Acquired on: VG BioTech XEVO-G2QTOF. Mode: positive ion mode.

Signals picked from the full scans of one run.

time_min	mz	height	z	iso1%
6.91	302.179	4.7e2	-	-
6.91	637.340	3.7e2	-	-
6.91	247.150	3.3e2	-	-
6.91	171.079	2.3e2	-	-
6.91	211.110	2.0e2	-	-
6.91	389.211	1.8e2	-	-
6.91	417.232	1.4e2	-	-
6.91	123.078	8.9e1	-	-
6.91	267.171	8.1e1	-	-
6.91	656.341	5.0e1	-	-
6.91	191.102	4.2e1	-	-
6.93	901.502	1.3e2	-	-
6.93	197.092	4.1e1	-	-
7.22	433.239	4.2e2	1	41
7.22	415.222	8.9e1	-	-
7.26	433.229	3.0e2	-	-
7.26	171.082	1.0e2	-	-
7.27	434.226	8.6e1	-	-
7.42	436.264	1.1e2	-	-
7.56	479.259	1.2e2	-	-
7.59	435.254	2.1e1	-	-
8.53	111.021	9.3e1	-	-
10.82	607.233	1.2e2	-	-
10.83	547.233	5.5e1	-	-
10.83	607.258	3.8e2	-	-
10.96	95.085	8.8e1	-	-
11.10	562.245	4.2e2	-	-
11.10	562.271	3.5e2	-	-
11.11	621.271	1.1e4	1	45
11.11	446.218	1.0e2	-	-
11.11	594.289	9.4e1	-	-
11.12	534.262	1.5e2	-	-
11.19	593.276	9.7e3	1	43
11.19	592.273	3.7e2	-	-
11.20	533.258	1.0e3	1	40
11.20	505.215	8.8e1	-	-
11.20	459.217	6.3e1	-	-
11.20	505.236	9.3e1	-	-
11.20	446.197	8.4e1	-	-
11.24	592.267	1.8e2	-	-
11.42	549.277	2.5e2	-	-
11.42	473.238	1.7e2	-	-
11.42	606.267	1.6e2	-	-
11.42	579.269	1.3e2	-	-
11.42	579.291	1.1e2	-	-
11.42	474.251	4.4e1	-	-
11.42	607.293	2.9e4	1	42
11.42	547.272	4.5e3	-	-
11.42	606.287	4.0e2	-	-
11.42	519.251	1.2e2	-	-
11.45	460.234	2.5e2	-	-
11.45	580.299	5.6e1	-	-
11.47	548.268	5.4e2	-	-
11.61	785.462	1.9e3	1	48
11.63	788.470	1.4e2	-	-
11.72	108.904	8.4e1	-	-
11.73	108.902	5.6e1	-	-
11.76	149.930	2.0e2	-	-
11.86	813.494	1.3e3	1	49
11.89	814.524	2.5e2	-	-
12.01	106.906	5.3e1	-	-
12.02	147.934	8.5e1	-	-
12.02	106.900	4.0e1	-	-
12.05	106.902	7.5e1	-	-
12.15	147.927	1.0e2	-	-
12.25	149.929	1.2e2	-	-
12.32	149.932	1.5e2	-	-
12.33	108.903	6.1e1	-	-
12.38	147.924	9.6e1	-	-
12.44	106.905	4.3e1	-	-
12.53	149.928	1.6e2	-	-
12.57	108.902	3.9e1	-	-
12.58	147.930	1.9e2	-	-
12.65	147.932	1.4e2	-	-
12.67	149.930	1.3e2	-	-
12.86	111.018	9.4e1	-	-
12.86	90.506	7.3e1	-	-
13.51	97.969	4.1e1	-	-
13.73	97.969	2.5e1	-	-
14.49	97.970	6.1e1	-	-
